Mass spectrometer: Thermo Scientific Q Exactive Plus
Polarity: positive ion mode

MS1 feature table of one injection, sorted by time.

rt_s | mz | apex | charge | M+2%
858 | 658.473 | 7.3e5 | - | -
858 | 452.832 | 6.1e5 | 2 | -
858 | 463.823 | 5.7e5 | 2 | -
858 | 438.378 | 5.6e5 | - | -
859 | 605.423 | 3.1e6 | 1 | -
859 | 461.345 | 2.2e6 | 2 | -
859 | 514.337 | 1.1e6 | - | -
859 | 557.915 | 7.8e5 | 2 | -
859 | 573.072 | 5.2e5 | - | -
859 | 492.363 | 3.0e6 | 2 | -
859 | 790.588 | 2.0e6 | 1 | -
859 | 408.368 | 1.5e6 | 1 | -
859 | 614.447 | 1.4e6 | - | -
859 | 515.355 | 1.4e6 | - | -
859 | 322.274 | 5.6e5 | - | -
859 | 110.522 | 5.5e5 | - | -
860 | 561.397 | 3.8e6 | 1 | -
860 | 228.232 | 1.4e6 | - | -
860 | 539.415 | 8.6e5 | - | -
860 | 564.403 | 5.9e5 | 2 | -
861 | 471.329 | 3.9e6 | 1 | -
861 | 438.342 | 2.3e6 | 1 | -
861 | 495.389 | 1.8e6 | - | -
861 | 557.414 | 1.0e6 | - | -
861 | 498.363 | 8.4e5 | 2 | -
861 | 540.446 | 7.1e5 | - | -
861 | 734.468 | 5.8e5 | 1 | -
861 | 472.828 | 5.8e5 | - | -
862 | 341.266 | 3.5e6 | 1 | -
862 | 570.421 | 2.3e6 | 1 | -
862 | 385.346 | 1.2e6 | - | -
862 | 496.420 | 1.1e6 | - | -
862 | 452.368 | 7.0e5 | - | -
862 | 364.342 | 5.2e5 | - | -
862 | 367.336 | 5.1e5 | - | -
863 | 746.562 | 2.9e6 | 1 | -
863 | 591.318 | 2.3e6 | 1 | -
863 | 450.815 | 1.1e6 | 2 | -
863 | 535.400 | 1.1e6 | 2 | -
863 | 470.312 | 8.5e5 | - | -
863 | 690.441 | 7.5e5 | - | -
863 | 542.390 | 6.0e5 | 2 | -
863 | 613.299 | 5.4e5 | - | -
863 | 136.022 | 5.1e5 | - | -
863 | 702.536 | 4.5e6 | 1 | 10
863 | 526.395 | 3.6e6 | - | -
863 | 427.303 | 2.9e6 | 1 | -
863 | 876.625 | 1.5e6 | 1 | -
863 | 878.639 | 1.2e6 | 1 | -
863 | 439.825 | 7.2e5 | 2 | -
863 | 450.379 | 5.9e5 | - | -
864 | 646.415 | 1.1e6 | 1 | -
864 | 394.316 | 5.2e5 | - | -
865 | 834.614 | 2.2e6 | 1 | 14
865 | 426.324 | 1.8e6 | 2 | -
865 | 428.802 | 9.8e5 | - | -
865 | 417.811 | 6.6e5 | 2 | -
866 | 378.321 | 4.3e6 | 1 | -
866 | 482.369 | 3.8e6 | 1 | -
866 | 383.277 | 8.5e5 | - | -
867 | 790.588 | 3.8e6 | 1 | 13
867 | 602.390 | 1.0e6 | 1 | -
867 | 447.330 | 5.5e5 | 2 | -
867 | 438.343 | 4.6e6 | 1 | -
867 | 443.299 | 5.3e5 | - | -
868 | 558.364 | 1.5e6 | 1 | -
868 | 297.240 | 1.2e6 | - | -
868 | 275.259 | 1.1e6 | - | -
868 | 513.388 | 1.0e6 | 2 | -
868 | 420.215 | 9.3e5 | - | -
869 | 334.296 | 1.1e6 | - | -
869 | 751.518 | 7.5e5 | 1 | -
870 | 613.300 | 4.2e6 | 1 | 8
870 | 394.317 | 1.5e6 | 1 | -
870 | 452.358 | 7.1e5 | 1 | -
870 | 590.310 | 6.3e5 | - | -
870 | 656.494 | 5.3e5 | - | -
871 | 707.492 | 2.0e6 | 1 | -
871 | 540.410 | 8.7e5 | 1 | -
872 | 514.337 | 1.1e6 | 1 | -
872 | 612.468 | 9.1e5 | 1 | -
872 | 470.351 | 7.6e5 | 2 | -
872 | 519.293 | 5.9e5 | - | -
872 | 367.336 | 5.7e5 | - | -
873 | 663.465 | 1.7e6 | 1 | -
873 | 385.347 | 1.2e6 | 1 | -
873 | 589.302 | 5.8e5 | - | -
873 | 674.487 | 5.4e5 | 2 | -
874 | 619.439 | 3.6e6 | 1 | -
874 | 700.521 | 1.6e6 | - | -
874 | 482.861 | 1.6e6 | 2 | -
874 | 348.288 | 1.3e6 | - | -
874 | 628.463 | 1.1e6 | 1 | 64
874 | 448.338 | 9.2e5 | 2 | -
874 | 846.578 | 8.7e5 | 1 | 18
874 | 597.458 | 8.4e5 | - | -
874 | 964.714 | 8.1e5 | 1 | -
875 | 568.442 | 1.6e6 | 1 | -
875 | 652.474 | 6.9e5 | 2 | -
875 | 531.274 | 2.2e6 | 1 | -
